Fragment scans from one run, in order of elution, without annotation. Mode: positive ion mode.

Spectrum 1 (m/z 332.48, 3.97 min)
#1 (76.69 4.0)
#2 (101.16 4.3)
#3 (105.14 7.1)
#4 (105.66 4.4)
#5 (132.29 4.8)
#6 (149.21 100.0)
#7 (150.21 10.7)
#8 (165.22 5.2)
#9 (167.23 4.3)
#10 (173.54 5.6)
#11 (173.55 8.3)
#12 (174.86 4.3)
#13 (217.82 4.2)
#14 (218.28 4.5)
#15 (274.50 4.9)
#16 (286.39 8.7)
#17 (304.92 4.9)
#18 (332.52 5.7)
#19 (332.54 11.6)

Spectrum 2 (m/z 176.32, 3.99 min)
#1 (52.95 1.8)
#2 (55.99 13.0)
#3 (57.88 1.9)
#4 (58.23 1.9)
#5 (59.11 100.0)
#6 (63.80 2.2)
#7 (65.07 1.6)
#8 (65.13 1.9)
#9 (66.24 1.9)
#10 (73.10 3.7)
#11 (88.93 1.7)
#12 (103.18 48.9)
#13 (105.17 2.4)
#14 (115.09 21.3)
#15 (116.01 1.9)
#16 (126.14 1.8)
#17 (133.20 5.0)
#18 (133.23 4.5)
#19 (133.80 1.9)
#20 (138.12 5.7)
#21 (138.19 3.2)
#22 (140.88 1.5)
#23 (148.42 1.9)
#24 (156.13 3.2)
#25 (157.98 1.9)
#26 (161.22 3.6)
#27 (161.77 1.9)
#28 (164.20 2.5)
#29 (173.54 12.9)
#30 (173.87 1.8)

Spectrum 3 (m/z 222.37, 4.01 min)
#1 (58.12 11.8)
#2 (59.13 1.2)
#3 (91.14 5.5)
#4 (92.04 0.7)
#5 (105.91 0.7)
#6 (112.08 5.8)
#7 (113.08 2.5)
#8 (117.02 0.7)
#9 (118.16 1.6)
#10 (119.17 9.8)
#11 (130.11 2.2)
#12 (131.11 1.3)
#13 (135.18 5.3)
#14 (135.24 5.0)
#15 (140.10 1.4)
#16 (141.10 1.1)
#17 (150.05 0.8)
#18 (150.20 2.6)
#19 (158.13 4.0)
#20 (159.13 3.4)
#21 (163.20 5.3)
#22 (163.24 1.7)
#23 (173.54 2.7)
#24 (176.28 2.4)
#25 (178.30 7.4)
#26 (180.28 2.2)
#27 (181.30 2.9)
#28 (193.30 3.4)
#29 (222.33 24.7)
#30 (222.37 100.0)
#31 (222.40 2.1)

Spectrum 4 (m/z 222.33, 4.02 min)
#1 (58.12 11.2)
#2 (59.13 1.5)
#3 (91.14 6.8)
#4 (94.86 0.9)
#5 (112.08 6.7)
#6 (113.08 0.8)
#7 (118.16 2.1)
#8 (119.17 9.3)
#9 (130.11 2.5)
#10 (135.18 6.5)
#11 (135.24 5.3)
#12 (136.12 0.8)
#13 (136.25 1.5)
#14 (140.06 1.8)
#15 (140.10 2.8)
#16 (150.20 3.1)
#17 (154.13 0.9)
#18 (158.13 4.8)
#19 (158.15 1.0)
#20 (159.13 1.9)
#21 (163.20 6.2)
#22 (173.54 2.9)
#23 (175.14 1.0)
#24 (176.28 2.5)
#25 (178.30 9.8)
#26 (180.28 2.8)
#27 (181.30 2.0)
#28 (193.30 2.3)
#29 (204.34 1.8)
#30 (222.33 25.7)
#31 (222.37 100.0)

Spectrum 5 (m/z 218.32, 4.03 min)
#1 (55.99 8.1)
#2 (56.11 4.6)
#3 (65.90 1.7)
#4 (75.94 1.7)
#5 (77.92 1.5)
#6 (84.13 72.2)
#7 (91.04 3.3)
#8 (97.06 2.4)
#9 (98.16 20.5)
#10 (105.09 3.5)
#11 (115.09 37.0)
#12 (116.19 42.5)
#13 (123.20 2.8)
#14 (126.18 2.3)
#15 (129.08 4.5)
#16 (133.11 6.6)
#17 (136.08 3.5)
#18 (138.12 4.0)
#19 (144.21 100.0)
#20 (151.22 4.8)
#21 (154.09 1.7)
#22 (154.11 2.6)
#23 (158.24 14.8)
#24 (160.21 1.7)
#25 (172.30 2.5)
#26 (173.54 6.5)
#27 (176.27 10.0)
#28 (177.15 41.5)
#29 (183.28 2.1)
#30 (186.26 7.5)
#31 (195.18 32.3)
#32 (215.80 1.7)
#33 (218.21 4.5)
#34 (218.33 4.5)
#35 (218.37 11.8)

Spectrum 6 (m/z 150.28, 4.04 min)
#1 (91.14 100.0)
#2 (119.20 20.7)
#3 (150.28 12.1)

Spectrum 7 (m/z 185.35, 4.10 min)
#1 (55.11 3.8)
#2 (58.07 1.0)
#3 (59.92 1.0)
#4 (69.10 1.5)
#5 (81.15 2.1)
#6 (83.13 2.5)
#7 (85.04 12.6)
#8 (97.16 2.0)
#9 (99.06 1.5)
#10 (99.19 2.8)
#11 (100.07 1.9)
#12 (101.16 1.8)
#13 (103.07 3.2)
#14 (107.19 2.5)
#15 (117.09 4.6)
#16 (118.10 6.6)
#17 (121.08 1.5)
#18 (121.10 1.5)
#19 (121.22 1.9)
#20 (125.22 5.6)
#21 (139.25 4.2)
#22 (144.14 2.5)
#23 (149.24 1.7)
#24 (167.27 2.3)
#25 (167.32 12.5)
#26 (168.05 1.2)
#27 (173.54 1.9)
#28 (185.30 1.8)
#29 (185.35 100.0)

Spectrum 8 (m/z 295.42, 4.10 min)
#1 (84.13 24.7)
#2 (103.16 2.8)
#3 (107.16 1.6)
#4 (120.20 100.0)
#5 (121.20 2.7)
#6 (130.18 7.9)
#7 (131.18 6.0)
#8 (149.21 2.9)
#9 (166.25 64.4)
#10 (167.26 2.2)
#11 (186.28 11.4)
#12 (232.33 9.7)
#13 (278.38 8.4)
#14 (295.42 10.2)

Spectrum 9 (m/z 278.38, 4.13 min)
#1 (83.19 6.7)
#2 (103.16 7.4)
#3 (110.96 5.2)
#4 (116.08 5.6)
#5 (131.18 8.1)
#6 (144.50 6.0)
#7 (146.85 8.6)
#8 (149.17 17.1)
#9 (151.21 32.5)
#10 (166.25 75.1)
#11 (170.10 23.0)
#12 (173.55 12.1)
#13 (186.28 7.6)
#14 (201.25 35.1)
#15 (204.14 8.6)
#16 (214.13 52.8)
#17 (219.27 96.7)
#18 (232.16 8.9)
#19 (232.33 31.0)
#20 (236.26 5.8)
#21 (237.17 13.1)
#22 (246.38 5.9)
#23 (265.21 6.1)
#24 (276.50 6.0)
#25 (278.38 22.3)
#26 (278.41 11.6)
#27 (278.45 18.3)
#28 (278.46 8.3)
#29 (278.49 100.0)

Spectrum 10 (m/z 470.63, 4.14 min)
#1 (78.44 4.4)
#2 (83.17 4.8)
#3 (95.98 5.4)
#4 (106.51 4.7)
#5 (107.19 8.0)
#6 (125.22 10.8)
#7 (135.21 6.1)
#8 (135.94 4.5)
#9 (141.87 4.4)
#10 (168.36 4.9)
#11 (170.29 100.0)
#12 (171.29 9.1)
#13 (171.58 5.3)
#14 (173.54 9.5)
#15 (173.55 8.9)
#16 (188.31 12.6)
#17 (189.30 11.1)
#18 (191.19 6.9)
#19 (244.40 16.1)
#20 (307.89 4.7)
#21 (441.26 5.2)
#22 (470.63 39.4)

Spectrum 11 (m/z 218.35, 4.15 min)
#1 (55.99 9.9)
#2 (71.12 6.1)
#3 (81.88 2.2)
#4 (85.97 2.0)
#5 (95.18 3.3)
#6 (99.14 46.7)
#7 (105.09 4.1)
#8 (115.09 41.2)
#9 (117.09 2.3)
#10 (123.20 8.6)
#11 (125.18 4.2)
#12 (126.09 2.3)
#13 (127.20 7.1)
#14 (129.08 2.3)
#15 (133.11 6.1)
#16 (136.08 3.5)
#17 (137.23 5.9)
#18 (138.12 5.9)
#19 (141.23 5.5)
#20 (145.05 2.3)
#21 (147.23 3.1)
#22 (151.22 3.1)
#23 (154.09 2.0)
#24 (155.26 13.9)
#25 (159.12 2.5)
#26 (165.25 19.3)
#27 (173.17 1.9)
#28 (173.54 5.8)
#29 (177.15 37.5)
#30 (183.28 100.0)
#31 (195.18 26.8)
#32 (218.21 4.8)
#33 (218.33 5.0)
#34 (218.37 11.7)

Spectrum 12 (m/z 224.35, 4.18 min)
#1 (57.00 6.8)
#2 (58.12 12.8)
#3 (60.14 8.9)
#4 (73.01 9.9)
#5 (79.13 16.7)
#6 (91.04 5.6)
#7 (91.14 11.7)
#8 (93.16 58.7)
#9 (95.14 5.9)
#10 (103.16 1.8)
#11 (105.15 1.7)
#12 (114.08 90.5)
#13 (115.06 1.3)
#14 (119.06 1.1)
#15 (119.17 5.3)
#16 (121.18 24.3)
#17 (132.10 46.5)
#18 (133.09 3.5)
#19 (142.10 32.4)
#20 (155.14 9.9)
#21 (156.13 8.7)
#22 (157.14 1.6)
#23 (160.13 50.2)
#24 (165.22 37.2)
#25 (173.54 4.1)
#26 (175.17 1.2)
#27 (178.13 4.3)
#28 (178.16 1.7)
#29 (183.17 9.2)
#30 (183.28 1.7)
#31 (201.17 5.3)
#32 (206.32 3.1)
#33 (224.35 100.0)
#34 (224.39 2.9)

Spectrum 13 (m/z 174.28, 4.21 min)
#1 (55.07 10.6)
#2 (55.11 50.4)
#3 (69.14 39.5)
#4 (83.17 77.2)
#5 (84.94 2.3)
#6 (86.18 17.3)
#7 (93.16 15.1)
#8 (94.00 2.6)
#9 (95.18 10.0)
#10 (100.17 21.6)
#11 (110.21 13.4)
#12 (111.19 61.9)
#13 (112.96 2.9)
#14 (128.23 52.6)
#15 (138.18 2.5)
#16 (138.23 18.7)
#17 (139.21 94.9)
#18 (156.26 100.0)
#19 (157.24 15.0)
#20 (174.23 3.0)
#21 (174.26 10.3)
#22 (174.29 43.3)

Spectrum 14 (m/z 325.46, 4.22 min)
#1 (59.90 1.8)
#2 (80.88 1.6)
#3 (84.13 25.3)
#4 (93.13 5.9)
#5 (118.01 1.6)
#6 (119.17 15.1)
#7 (130.18 9.7)
#8 (136.21 93.7)
#9 (137.20 36.7)
#10 (147.19 14.1)
#11 (173.54 7.0)
#12 (178.12 1.7)
#13 (179.25 95.5)
#14 (180.25 6.1)
#15 (196.29 100.0)
#16 (197.30 7.2)
#17 (202.29 10.2)
#18 (248.34 3.5)
#19 (262.37 6.5)
#20 (284.58 9.8)
#21 (308.42 6.5)
#22 (325.46 15.2)

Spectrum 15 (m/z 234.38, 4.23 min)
#1 (55.99 17.2)
#2 (59.95 11.9)
#3 (67.22 13.8)
#4 (110.07 40.7)
#5 (114.05 14.9)
#6 (120.72 12.7)
#7 (127.10 16.9)
#8 (138.20 24.8)
#9 (139.93 12.7)
#10 (143.86 12.3)
#11 (146.24 25.3)
#12 (146.84 14.8)
#13 (146.85 22.2)
#14 (150.11 16.2)
#15 (154.10 14.4)
#16 (170.10 32.4)
#17 (170.52 13.1)
#18 (173.15 50.3)
#19 (173.54 32.7)
#20 (177.23 30.2)
#21 (190.19 19.6)
#22 (195.28 100.0)
#23 (208.22 17.2)
#24 (214.13 24.3)
#25 (218.33 21.0)
#26 (218.37 96.2)

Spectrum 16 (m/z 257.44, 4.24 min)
#1 (61.99 3.7)
#2 (74.89 3.5)
#3 (87.60 3.8)
#4 (95.18 9.4)
#5 (99.19 14.2)
#6 (114.18 4.9)
#7 (121.22 4.0)
#8 (132.89 3.6)
#9 (172.00 3.5)
#10 (173.54 12.5)
#11 (181.27 3.9)
#12 (197.31 4.5)
#13 (211.26 3.8)
#14 (211.39 28.5)
#15 (212.32 8.3)
#16 (214.33 17.9)
#17 (240.34 7.8)
#18 (257.11 3.6)
#19 (257.39 16.5)
#20 (257.40 9.3)
#21 (257.44 100.0)
#22 (257.52 5.0)

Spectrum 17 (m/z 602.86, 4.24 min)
#1 (80.69 4.5)
#2 (110.06 5.3)
#3 (120.74 5.0)
#4 (123.20 9.6)
#5 (150.29 5.0)
#6 (151.23 9.6)
#7 (173.54 38.8)
#8 (187.28 9.6)
#9 (200.38 5.1)
#10 (211.77 4.8)
#11 (223.81 5.8)
#12 (243.36 100.0)
#13 (244.37 11.0)
#14 (261.39 22.3)
#15 (262.40 6.9)
#16 (317.79 4.7)
#17 (341.54 4.8)
#18 (377.44 4.8)
#19 (431.73 4.8)

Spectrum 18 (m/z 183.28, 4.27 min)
#1 (55.07 1.6)
#2 (57.00 1.4)
#3 (69.10 3.5)
#4 (71.12 30.8)
#5 (73.01 2.8)
#6 (81.11 2.3)
#7 (81.15 12.4)
#8 (85.11 1.0)
#9 (91.04 1.7)
#10 (93.16 11.2)
#11 (95.18 15.0)
#12 (97.16 23.0)
#13 (99.14 100.0)
#14 (109.21 6.4)
#15 (114.08 12.6)
#16 (119.09 3.5)
#17 (119.20 7.0)
#18 (123.20 20.6)
#19 (125.18 29.3)
#20 (127.20 18.3)
#21 (132.11 7.3)
#22 (137.23 19.2)
#23 (141.23 10.0)
#24 (142.10 1.8)
#25 (142.12 1.5)
#26 (155.14 1.4)
#27 (155.26 20.9)
#28 (160.13 2.5)
#29 (165.25 23.8)
#30 (183.28 55.3)

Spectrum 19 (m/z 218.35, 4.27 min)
#1 (55.99 3.7)
#2 (71.12 5.2)
#3 (80.99 1.1)
#4 (93.16 2.7)
#5 (95.18 5.9)
#6 (97.06 4.5)
#7 (99.14 46.0)
#8 (105.09 1.2)
#9 (108.06 1.3)
#10 (115.09 18.2)
#11 (119.20 4.6)
#12 (123.20 10.4)
#13 (125.18 5.2)
#14 (127.20 8.0)
#15 (129.08 2.3)
#16 (133.11 4.4)
#17 (136.08 3.0)
#18 (137.23 9.1)
#19 (141.23 5.0)
#20 (147.23 4.2)
#21 (155.26 12.3)
#22 (165.25 23.0)
#23 (177.15 33.9)
#24 (183.28 100.0)
#25 (195.18 3.4)
#26 (218.33 3.3)
#27 (218.37 5.9)

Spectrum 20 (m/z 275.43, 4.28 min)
#1 (56.11 2.1)
#2 (69.14 4.9)
#3 (84.13 49.8)
#4 (86.18 100.0)
#5 (87.19 1.4)
#6 (116.19 5.2)
#7 (132.23 64.6)
#8 (144.21 27.8)
#9 (162.24 1.1)
#10 (170.29 4.0)
#11 (198.31 9.3)
#12 (212.15 1.3)
#13 (212.34 6.4)
#14 (257.40 2.4)
#15 (258.39 15.5)
#16 (275.43 21.2)

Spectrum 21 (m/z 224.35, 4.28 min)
#1 (57.00 7.6)
#2 (58.12 11.6)
#3 (60.14 6.7)
#4 (73.01 5.4)
#5 (75.03 1.0)
#6 (79.13 13.5)
#7 (91.04 4.5)
#8 (91.14 8.5)
#9 (93.16 49.4)
#10 (95.14 4.3)
#11 (97.03 1.2)
#12 (98.07 7.9)
#13 (99.14 3.3)
#14 (108.15 10.8)
#15 (114.08 95.1)
#16 (115.06 1.6)
#17 (119.06 1.6)
#18 (119.17 4.7)
#19 (121.18 20.3)
#20 (124.20 3.2)
#21 (126.18 2.9)
#22 (132.11 15.8)
#23 (133.09 1.3)
#24 (138.10 2.5)
#25 (142.10 51.6)
#26 (155.14 1.1)
#27 (156.13 4.1)
#28 (160.13 23.3)
#29 (165.21 1.1)
#30 (165.22 33.8)
#31 (168.23 8.4)
#32 (178.13 2.7)
#33 (183.17 2.7)
#34 (183.28 6.4)
#35 (201.17 2.6)
#36 (224.35 100.0)

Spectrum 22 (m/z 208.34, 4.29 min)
#1 (57.02 0.4)
#2 (73.10 0.3)
#3 (83.11 0.2)
#4 (85.04 15.5)
#5 (94.16 1.7)
#6 (103.07 3.7)
#7 (117.93 0.2)
#8 (121.10 1.7)
#9 (126.11 2.0)
#10 (132.17 0.2)
#11 (139.13 0.2)
#12 (144.14 3.4)
#13 (151.21 13.1)
#14 (162.17 0.7)
#15 (164.23 1.1)
#16 (167.18 0.6)
#17 (185.14 0.2)
#18 (208.22 0.3)
#19 (208.27 0.2)
#20 (208.34 100.0)

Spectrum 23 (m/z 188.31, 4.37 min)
#1 (55.11 14.8)
#2 (59.11 2.6)
#3 (63.05 2.1)
#4 (71.16 31.6)
#5 (74.10 100.0)
#6 (76.07 2.1)
#7 (83.94 2.1)
#8 (88.11 3.0)
#9 (89.11 2.2)
#10 (93.16 2.6)
#11 (96.04 2.2)
#12 (97.20 9.7)
#13 (99.18 18.2)
#14 (115.23 27.8)
#15 (124.09 2.5)
#16 (142.26 23.5)
#17 (146.91 2.2)
#18 (153.24 2.5)
#19 (157.07 2.3)
#20 (159.61 2.7)
#21 (173.42 2.5)
#22 (173.54 5.6)
#23 (173.55 3.2)
#24 (188.29 4.8)
#25 (188.31 7.4)
#26 (188.33 6.3)

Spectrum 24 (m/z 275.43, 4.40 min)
#1 (56.11 2.5)
#2 (72.15 100.0)
#3 (73.14 1.2)
#4 (84.13 43.1)
#5 (86.18 1.5)
#6 (114.08 1.0)
#7 (116.19 5.5)
#8 (132.23 79.2)
#9 (133.24 1.2)
#10 (138.23 1.3)
#11 (144.21 16.6)
#12 (170.29 5.5)
#13 (173.55 1.5)
#14 (194.12 1.2)
#15 (198.31 17.7)
#16 (243.38 1.3)
#17 (258.39 14.2)
#18 (275.43 14.6)

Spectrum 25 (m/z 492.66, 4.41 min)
#1 (69.14 1.2)
#2 (76.86 1.1)
#3 (76.99 1.1)
#4 (83.17 5.0)
#5 (86.10 1.1)
#6 (94.95 1.1)
#7 (111.19 5.6)
#8 (139.21 1.6)
#9 (157.24 9.9)
#10 (173.54 3.3)
#11 (175.01 1.1)
#12 (175.27 25.7)
#13 (176.27 3.1)
#14 (191.19 2.6)
#15 (198.04 1.1)
#16 (213.32 69.1)
#17 (214.33 8.4)
#18 (231.35 100.0)
#19 (232.36 15.5)
#20 (249.38 3.6)
#21 (288.30 1.6)
#22 (349.79 1.5)
#23 (420.69 1.3)
#24 (431.24 1.3)
#25 (457.59 12.3)
#26 (458.59 3.7)

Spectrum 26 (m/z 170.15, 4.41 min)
#1 (54.62 3.4)
#2 (55.11 3.7)
#3 (55.99 34.5)
#4 (70.13 4.1)
#5 (88.69 3.4)
#6 (91.14 4.1)
#7 (93.15 5.3)
#8 (97.06 28.2)
#9 (107.01 3.3)
#10 (110.18 13.1)
#11 (111.15 6.8)
#12 (112.16 6.4)
#13 (115.09 100.0)
#14 (124.21 4.8)
#15 (129.08 56.8)
#16 (129.10 6.9)
#17 (138.12 7.6)
#18 (140.99 3.7)
#19 (147.11 15.2)
#20 (147.13 5.5)
#21 (150.54 3.9)
#22 (170.25 8.4)
#23 (170.26 24.5)
#24 (170.29 9.3)
#25 (170.32 8.1)
#26 (170.33 8.0)

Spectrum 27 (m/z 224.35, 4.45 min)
#1 (57.00 5.3)
#2 (58.12 11.6)
#3 (60.14 7.6)
#4 (73.01 7.6)
#5 (79.13 17.5)
#6 (91.04 3.5)
#7 (91.14 8.8)
#8 (93.16 53.7)
#9 (95.14 4.1)
#10 (109.16 2.0)
#11 (114.08 72.1)
#12 (115.06 1.8)
#13 (119.06 1.1)
#14 (119.17 4.4)
#15 (121.18 22.2)
#16 (122.18 2.0)
#17 (132.10 34.8)
#18 (133.09 1.8)
#19 (142.10 22.8)
#20 (154.28 2.4)
#21 (155.14 9.0)
#22 (156.13 7.6)
#23 (157.14 1.6)
#24 (160.13 38.5)
#25 (165.21 1.3)
#26 (165.22 35.5)
#27 (175.17 1.1)
#28 (178.13 3.9)
#29 (178.16 1.3)
#30 (178.30 7.1)
#31 (179.17 1.1)
#32 (183.17 7.9)
#33 (201.17 4.1)
#34 (206.32 22.3)
#35 (224.35 100.0)
#36 (224.39 2.7)

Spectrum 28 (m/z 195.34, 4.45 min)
#1 (69.11 14.6)
#2 (69.14 3.5)
#3 (72.01 4.5)
#4 (73.01 28.1)
#5 (89.15 40.5)
#6 (91.04 19.5)
#7 (93.06 2.0)
#8 (109.21 12.6)
#9 (110.07 9.0)
#10 (110.18 4.9)
#11 (113.08 8.5)
#12 (114.08 100.0)
#13 (131.11 2.3)
#14 (132.10 17.0)
#15 (133.22 8.6)
#16 (135.18 3.3)
#17 (135.21 4.7)
#18 (136.18 4.8)
#19 (138.20 31.8)
#20 (154.10 3.7)
#21 (155.14 4.4)
#22 (173.54 5.4)
#23 (177.27 3.4)
#24 (177.28 3.2)
#25 (177.31 7.1)
#26 (195.28 50.0)
#27 (195.31 5.0)
#28 (195.31 13.1)
#29 (195.34 77.9)

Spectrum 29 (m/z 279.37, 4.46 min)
#1 (95.14 1.0)
#2 (103.13 0.5)
#3 (119.05 0.5)
#4 (149.17 12.3)
#5 (172.09 1.0)
#6 (173.22 0.6)
#7 (173.54 3.1)
#8 (201.25 1.5)
#9 (203.32 3.2)
#10 (219.27 41.4)
#11 (220.28 1.1)
#12 (234.15 0.5)
#13 (240.13 0.6)
#14 (247.35 6.6)
#15 (279.37 100.0)
#16 (279.41 2.2)
#17 (279.45 2.4)
#18 (279.49 1.1)

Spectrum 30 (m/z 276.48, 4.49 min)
#1 (67.04 3.4)
#2 (72.15 8.1)
#3 (84.13 50.5)
#4 (85.13 19.8)
#5 (86.18 72.2)
#6 (87.19 47.3)
#7 (94.06 3.4)
#8 (108.99 3.3)
#9 (114.08 7.5)
#10 (128.23 9.2)
#11 (132.11 3.3)
#12 (132.23 43.8)
#13 (133.24 40.8)
#14 (144.21 19.1)
#15 (145.21 13.4)
#16 (149.26 18.6)
#17 (173.13 3.9)
#18 (173.54 8.1)
#19 (192.07 4.9)
#20 (199.31 11.4)
#21 (212.15 10.7)
#22 (223.98 3.8)
#23 (239.01 3.2)
#24 (254.13 4.7)
#25 (259.39 18.7)
#26 (276.44 36.1)
#27 (276.48 100.0)

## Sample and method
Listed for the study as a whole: Synechococcus, environmental samples
Acquired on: Orbitrap ID-X
Study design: Interlaboratory comparison of LC-MS analysis of marine dissolved organic matter and algal extracts. Samples include algal extracts (A), a mixture (M), and dilutions/mixtures thereof, with blanks and QC mixes measured in triplicate in positive mode.
Material: algal extract
Extract: PPL solid-phase extraction
Method: Orbitrap ID-X, positive mode, MS2
Project: DOM Interlab-LCMS 2021 - lab13
Keywords: DOM, Interlab study
Repository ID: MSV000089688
